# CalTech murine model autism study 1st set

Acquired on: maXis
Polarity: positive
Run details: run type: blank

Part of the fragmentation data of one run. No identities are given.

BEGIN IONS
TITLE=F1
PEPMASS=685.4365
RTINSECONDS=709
80.9483 4
115.0562 4
184.8894 6
237.0782 5
251.0422 4
261.1681 4
284.8104 5
291.2141 6
309.1768 6
348.0798 8
352.7994 4
356.8520 4
361.1409 4
373.7769 4
384.1387 4
429.0825 6
455.1365 4
458.7595 4
480.8462 6
497.2670 4
511.0939 6
511.9629 4
537.4562 4
547.4601 4
553.3110 6
553.3599 6
569.4089 5
597.9326 5
599.9358 4
603.3041 5
608.9192 6
682.8598 5
682.9396 4
683.0363 6
683.1840 4
685.4390 100
END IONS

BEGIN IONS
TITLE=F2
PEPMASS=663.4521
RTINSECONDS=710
87.0438 21
132.9877 11
145.0877 18
153.0101 12
200.1168 10
229.1350 12
239.9749 10
251.0479 31
285.1989 15
287.1890 12
288.2038 8
306.0790 9
327.0885 29
359.2014 17
374.7431 12
383.1395 48
439.2071 61
440.2024 25
441.2258 11
457.2770 18
475.3212 9
489.8748 10
495.2674 78
496.2681 59
497.2697 18
519.7652 12
545.3700 11
551.3258 46
552.3316 23
602.2818 11
607.3832 84
608.3901 37
609.3928 10
647.3834 9
661.4144 12
663.4590 100
END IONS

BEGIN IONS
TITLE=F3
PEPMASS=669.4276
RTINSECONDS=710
87.0424 11
101.0538 5
157.1220 4
166.8621 4
171.0139 8
181.0868 4
185.9828 4
189.0755 5
191.0656 5
195.0937 4
196.8495 4
200.1185 10
203.1258 5
231.1637 4
257.1910 5
258.1608 4
259.9062 4
327.0783 5
357.7654 5
370.2268 4
385.1394 3
417.2447 4
428.7859 3
498.2869 3
601.3887 3
618.5023 4
640.6724 5
643.5816 3
645.5823 4
647.4326 4
666.4482 4
666.9572 19
667.1046 5
667.3351 3
667.4540 32
669.4310 100
END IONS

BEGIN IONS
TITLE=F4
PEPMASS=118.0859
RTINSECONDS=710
116.9705 15
117.0734 4
117.9580 8
118.0861 100
118.1233 12
END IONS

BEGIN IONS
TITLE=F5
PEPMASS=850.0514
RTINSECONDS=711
190.9030 4
245.9385 6
315.9443 5
317.9334 5
319.9344 6
635.9437 4
675.9706 9
808.0011 100
809.0038 26
810.0032 6
850.0464 33
END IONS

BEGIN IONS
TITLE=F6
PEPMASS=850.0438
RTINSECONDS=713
184.0722 5
563.9693 5
655.9786 5
675.9711 10
807.9239 4
808.0022 100
809.0042 23
850.0447 21
END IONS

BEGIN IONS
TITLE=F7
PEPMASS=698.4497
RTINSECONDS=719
81.0204 2
87.0440 21
117.0913 2
200.1212 4
229.1402 4
255.1576 5
287.1750 3
313.7285 4
325.1457 3
328.2052 3
377.2595 2
401.1514 3
617.9453 3
646.0481 3
694.6060 5
695.0380 2
695.9759 58
696.4725 43
696.9234 2
698.4521 100
END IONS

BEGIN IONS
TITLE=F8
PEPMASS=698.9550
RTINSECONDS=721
87.0427 29
101.0947 7
145.0832 7
229.1460 3
233.1714 3
258.1661 11
314.2779 7
341.1870 4
359.2088 5
449.3407 3
544.9142 3
589.3475 5
591.3596 4
646.4605 5
672.2772 4
675.4569 8
675.9482 6
679.4447 4
680.1666 3
695.9724 69
696.2151 4
696.4761 22
696.9747 15
697.2364 3
698.9527 100
END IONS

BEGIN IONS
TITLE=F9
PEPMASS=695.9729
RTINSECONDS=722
87.0435 78
88.0457 9
99.0791 10
117.0919 11
145.0911 9
175.1358 8
228.1274 6
241.0150 8
262.1714 11
285.8102 10
317.1538 10
319.2149 10
387.2333 7
439.3132 14
475.2731 11
476.3012 7
528.6201 6
533.3204 6
573.6620 7
611.8568 7
675.6114 7
676.6143 9
677.5957 10
687.9717 12
693.1266 6
693.4268 6
693.4838 19
693.6071 30
695.9754 100
END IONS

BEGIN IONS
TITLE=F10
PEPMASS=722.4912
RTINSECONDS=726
80.9477 9
117.0909 12
143.0874 7
146.9135 6
175.1424 7
198.8661 7
204.0839 7
286.6860 7
309.1344 9
313.2865 6
326.1001 8
327.0802 14
328.3064 6
383.1352 7
384.1384 8
433.2015 6
439.2015 40
440.1959 16
455.2304 6
456.9870 7
495.2663 29
496.2678 22
546.6516 8
551.3221 31
552.3303 9
607.3845 48
608.3993 15
609.3917 7
662.4193 6
663.3074 8
663.4546 95
664.4722 39
665.4677 13
685.4371 100
686.4380 30
703.4904 9
END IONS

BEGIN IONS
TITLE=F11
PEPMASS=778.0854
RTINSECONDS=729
112.0419 10
131.0359 9
147.1180 8
150.0865 12
152.9982 9
155.0038 9
165.0866 9
221.1174 7
228.9801 8
245.0105 9
251.1638 11
256.8270 7
284.8145 8
287.1851 7
309.2072 10
330.1711 7
369.2674 9
371.1571 8
404.7999 7
438.8343 7
495.6702 7
497.7827 9
544.6910 7
619.9235 9
632.9157 7
693.9907 100
694.0580 9
698.4618 7
698.9541 22
700.1601 9
736.0315 18
737.0355 14
754.8215 7
774.2946 12
774.4454 8
778.0807 50
END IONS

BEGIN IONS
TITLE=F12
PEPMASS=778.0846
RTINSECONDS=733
80.9461 8
162.9673 9
167.9194 7
184.0727 9
200.1224 11
202.9333 8
203.1312 7
205.1116 9
225.0337 7
246.9215 13
281.7030 6
282.7440 7
284.8163 6
314.8741 6
328.9625 7
341.2976 6
373.0735 7
429.9575 7
449.9574 6
491.7279 7
541.9637 10
563.9891 8
603.6332 6
622.5695 7
645.9856 6
647.5557 8
691.6048 11
693.9857 100
695.0005 39
695.9825 10
696.7551 8
723.0116 6
736.0269 12
737.0533 9
775.5176 6
778.0815 25
END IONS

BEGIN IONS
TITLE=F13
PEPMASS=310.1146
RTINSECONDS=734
80.9500 9
83.0875 10
97.1034 10
111.0826 14
125.0244 9
143.0284 12
156.0808 11
172.0624 5
203.1058 16
212.0149 10
214.0760 23
231.1768 9
232.0777 15
255.8765 11
270.2543 9
270.2795 100
271.2786 10
274.0959 21
276.0958 7
291.2670 10
292.0972 13
END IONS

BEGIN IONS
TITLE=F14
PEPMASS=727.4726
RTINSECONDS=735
87.0428 11
88.0508 2
147.0937 2
198.8614 2
203.1261 2
261.1700 2
287.1846 2
649.4260 3
656.4865 2
685.4348 21
686.4430 7
687.4355 6
700.4097 2
704.4740 5
704.9732 2
705.4889 3
707.1110 2
708.4567 2
723.7039 2
723.9747 2
724.0342 2
724.9353 2
724.9935 33
725.4366 3
725.4981 30
727.4722 100
END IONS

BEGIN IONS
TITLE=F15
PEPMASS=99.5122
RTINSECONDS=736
87.0031 5
88.0057 40
96.0095 8
97.0086 100
98.0022 15
END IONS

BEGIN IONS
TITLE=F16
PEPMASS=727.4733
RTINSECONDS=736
81.0304 2
87.0442 21
101.0967 2
117.0899 2
200.1264 3
203.1353 2
226.1199 2
258.1566 3
264.1063 2
287.1883 3
313.2717 3
326.9577 2
359.1895 3
404.2757 2
475.2915 4
573.3629 2
684.0214 2
685.4351 24
686.4541 7
687.4286 3
690.6091 2
703.4661 2
704.4701 6
704.9798 3
705.4848 2
723.7697 2
724.7719 2
724.9925 40
725.0819 3
725.4147 2
725.4963 22
727.4764 100
END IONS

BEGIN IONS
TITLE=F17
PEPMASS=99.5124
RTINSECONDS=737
87.9927 23
97.0093 100
98.0074 21
END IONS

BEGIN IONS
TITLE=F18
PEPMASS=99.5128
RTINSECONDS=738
74.9353 13
78.9972 75
88.0032 69
92.9998 31
96.0124 29
97.0089 100
98.0064 22
END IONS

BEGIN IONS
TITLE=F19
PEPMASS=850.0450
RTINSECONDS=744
245.9383 5
675.9769 10
807.9953 100
809.0046 23
850.0420 30
END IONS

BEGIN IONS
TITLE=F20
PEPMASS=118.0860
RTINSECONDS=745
76.9323 3
118.0859 100
END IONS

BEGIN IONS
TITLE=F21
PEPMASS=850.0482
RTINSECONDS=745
175.9879 5
563.9507 4
655.9735 4
675.9811 18
807.9972 100
808.9995 15
850.0557 25
END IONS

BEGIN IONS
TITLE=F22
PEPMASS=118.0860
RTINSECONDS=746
76.9288 4
118.0871 100
END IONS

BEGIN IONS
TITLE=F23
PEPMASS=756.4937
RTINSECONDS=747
87.0442 23
88.0471 3
117.0898 2
145.0903 2
157.1254 3
203.1294 6
258.1676 5
287.1846 3
320.2134 2
454.3474 2
473.2677 3
545.3872 3
649.4066 2
704.4672 3
704.9729 4
710.5085 3
711.4855 3
733.4858 6
734.0085 7
734.9798 4
753.0454 2
754.0146 48
754.5222 31
756.4946 100
END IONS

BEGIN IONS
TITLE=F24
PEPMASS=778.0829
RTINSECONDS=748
99.0695 16
113.0614 12
123.0384 12
151.1105 12
184.8915 12
215.9688 18
221.1462 15
222.9282 14
227.0237 13
234.0863 13
265.0110 21
276.8412 12
290.9323 12
310.1247 14
316.1985 11
337.0898 13
348.9867 15
354.2331 12
409.9449 20
421.0200 17
429.9498 14
449.9517 18
464.6852 13
486.2497 17
503.1900 12
510.3194 13
519.8383 13
557.3042 14
561.9595 11
626.5493 11
671.6863 11
693.9864 100
694.9767 14
738.0572 12
739.0399 13
778.0796 95
END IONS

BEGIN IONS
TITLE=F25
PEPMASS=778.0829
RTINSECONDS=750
87.0436 15
137.0062 9
144.1144 12
173.0184 13
175.1255 9
198.8932 10
203.1219 9
209.1141 8
229.1403 11
237.2201 8
256.9658 10
286.2082 9
287.1864 10
287.6878 9
309.9353 12
316.1973 8
317.9497 11
339.1512 9
389.3251 11
447.2908 9
457.8044 10
480.0072 9
495.2766 11
534.9281 10
534.9791 9
541.9701 16
547.3287 10
561.9667 11
564.9753 9
693.9877 100
695.0090 13
698.4720 11
775.5419 15
775.6218 11
776.0467 16
776.5217 11
END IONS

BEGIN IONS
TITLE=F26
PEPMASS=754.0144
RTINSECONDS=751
81.0292 12
87.0440 47
88.0478 4
117.0887 6
145.0865 7
168.0338 5
203.1247 13
229.1395 4
233.1761 7
255.1611 4
258.1591 3
261.1619 6
287.1805 7
342.7582 3
345.7639 3
399.2278 7
475.2795 4
522.9410 3
585.2875 4
669.7899 3
682.7519 3
704.4603 5
708.0212 4
712.9482 3
733.4780 3
733.9835 7
734.4766 5
751.4706 5
751.5393 17
752.0435 16
754.0175 100
END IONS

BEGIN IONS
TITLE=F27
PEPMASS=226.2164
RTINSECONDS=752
82.9477 14
87.0449 6
117.9767 7
123.0797 11
143.1171 9
161.9721 7
163.1136 6
178.9615 13
179.9818 8
181.9748 7
184.1158 10
184.2071 17
184.9936 13
202.9908 9
209.1541 6
210.8159 4
226.2158 100
END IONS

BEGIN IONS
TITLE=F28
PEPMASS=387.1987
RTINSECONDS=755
80.9471 10
119.0892 8
124.0853 6
129.9648 9
137.0534 9
163.1132 9
167.0080 8
182.8691 8
190.9001 11
251.9117 12
262.9945 12
301.1718 10
339.3488 23
340.8736 9
341.1489 6
342.7790 8
346.9169 10
353.2582 9
366.7732 14
370.2729 5
372.2722 16
385.2551 41
387.1971 100
END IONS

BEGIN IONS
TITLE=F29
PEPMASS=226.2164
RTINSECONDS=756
86.0983 6
90.9790 13
95.0862 9
114.9558 8
116.9706 8
123.1149 7
140.8957 8
143.9533 8
161.9693 14
163.9675 14
171.9764 7
174.1956 9
179.9768 17
183.7834 6
184.9802 7
186.1496 10
186.9740 13
202.9661 8
226.2162 100
END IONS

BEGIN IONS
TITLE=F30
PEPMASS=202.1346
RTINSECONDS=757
98.0721 8
120.0579 100
121.0637 10
122.0554 5
123.1002 8
125.0616 7
141.9702 5
146.0811 15
160.0983 9
162.9081 10
177.9623 12
178.9549 8
179.9867 19
202.1355 40
END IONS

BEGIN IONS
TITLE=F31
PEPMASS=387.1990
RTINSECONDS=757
107.9645 7
134.9822 8
153.9333 10
157.1217 6
161.9668 9
162.0134 10
162.9012 6
190.8434 4
190.8947 11
222.8820 5
251.9097 8
252.0140 16
257.0938 10
263.2428 8
284.1534 7
299.1561 9
312.7621 6
312.9461 7
315.8601 4
327.1802 5
340.3265 7
341.2047 23
342.2042 10
344.0804 10
344.7594 5
347.3512 9
384.2072 8
384.6765 13
385.1799 7
385.2557 35
385.2932 16
387.1967 100
END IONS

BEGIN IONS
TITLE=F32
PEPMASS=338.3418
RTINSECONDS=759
95.0857 8
98.0945 13
125.0284 6
125.1284 13
128.1035 12
135.1154 10
137.1311 14
140.0652 13
141.1254 12
148.0848 9
149.1286 10
162.9960 9
170.1545 15
172.9825 8
177.1634 9
180.9743 17
190.8918 9
195.1677 12
196.8684 15
200.1986 12
206.8692 10
211.0933 8
222.2238 8
245.0029 9
279.1871 8
294.3302 14
296.3320 15
300.8041 13
304.3129 9
317.1768 14
320.2888 7
321.3290 15
322.3291 10
326.1912 13
336.3184 22
338.3442 100
END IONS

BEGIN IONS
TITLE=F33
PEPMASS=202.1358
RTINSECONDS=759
119.0857 6
120.0571 100
122.0151 6
122.0585 6
129.1241 8
133.9722 6
155.9760 20
159.9451 12
162.0990 7
178.9638 8
196.9730 9
202.1392 72
END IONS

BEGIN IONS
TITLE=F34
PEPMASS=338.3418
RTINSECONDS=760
81.0705 9
83.0845 8
84.0123 4
85.0983 6
97.0985 5
111.1168 4
114.0898 11
121.0954 6
123.1183 5
128.9631 4
135.1142 9
139.1012 6
149.1313 8
152.0397 6
153.1232 4
165.1693 6
173.1572 4
189.0508 4
209.0089 4
240.9068 4
247.0493 5
250.0776 5
251.1682 6
254.2517 8
268.2642 7
288.1795 6
295.1925 5
296.3397 6
299.1704 6
299.3140 6
321.3109 8
322.3037 6
323.3110 5
336.1870 7
336.3167 4
338.3435 100
END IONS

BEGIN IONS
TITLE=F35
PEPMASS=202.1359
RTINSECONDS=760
80.9466 8
114.0907 14
120.0568 100
122.0543 9
131.9708 8
144.0711 8
145.9827 13
148.9741 11
155.9736 18
156.9765 14
159.9685 13
177.9493 11
202.1334 58
END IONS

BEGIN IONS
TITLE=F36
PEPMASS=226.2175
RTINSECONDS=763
86.0571 7
99.0433 9
100.0233 13
115.9661 9
116.9691 8
117.9776 10
118.9657 10
127.9797 12
140.9940 26
142.9917 10
143.1171 8
143.9596 31
153.9977 7
156.9717 9
157.9803 7
160.9455 11
161.9701 14
162.9622 12
163.9660 12
179.9814 14
181.9736 7
183.9671 8
184.2042 27
184.9551 10
184.9867 15
191.1409 8
201.9731 17
208.1749 9
226.2179 100
END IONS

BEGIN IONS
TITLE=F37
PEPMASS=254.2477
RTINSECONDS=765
80.9388 11
83.0854 13
97.0999 13
121.0658 10
123.0794 13
125.1308 12
151.0950 13
165.0916 9
172.0948 11
193.0765 7
194.0830 5
196.2137 15
198.8525 8
212.2363 21
224.9871 12
230.9652 10
234.8943 7
252.2024 9
254.2506 100
END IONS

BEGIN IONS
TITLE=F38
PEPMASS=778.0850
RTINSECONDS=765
87.0455 78
101.0969 10
115.0806 14
117.0910 26
133.0905 10
140.9066 10
145.0842 13
175.0824 11
176.1388 10
184.0744 12
200.1164 24
203.1277 18
232.8954 12
258.1655 31
287.1826 17
287.7052 11
316.2057 18
340.1508 10
387.2333 10
417.2474 16
441.2213 9
449.2063 10
475.2874 10
561.9640 12
589.3483 10
614.8668 10
637.8052 10
693.9958 100
697.3513 11
698.3763 10
736.0442 14
757.0322 10
766.4962 13
776.4884 10
778.0847 40
END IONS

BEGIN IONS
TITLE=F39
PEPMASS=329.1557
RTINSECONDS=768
82.9454 10
111.1152 8
123.0348 9
133.0983 9
159.9896 8
163.0287 9
180.9133 5
197.1232 10
205.0503 8
207.1346 12
231.8735 6
232.8559 6
235.8986 12
245.0336 9
245.8911 7
254.0637 8
263.8996 5
270.2695 6
281.8818 6
283.1476 10
283.9044 6
298.1791 8
302.8156 4
304.6882 14
304.9101 8
305.9942 6
327.1775 7
327.2272 9
329.1538 100
END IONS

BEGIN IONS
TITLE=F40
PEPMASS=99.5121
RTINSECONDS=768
88.0048 100
88.9987 17
97.0105 97
98.0070 43
END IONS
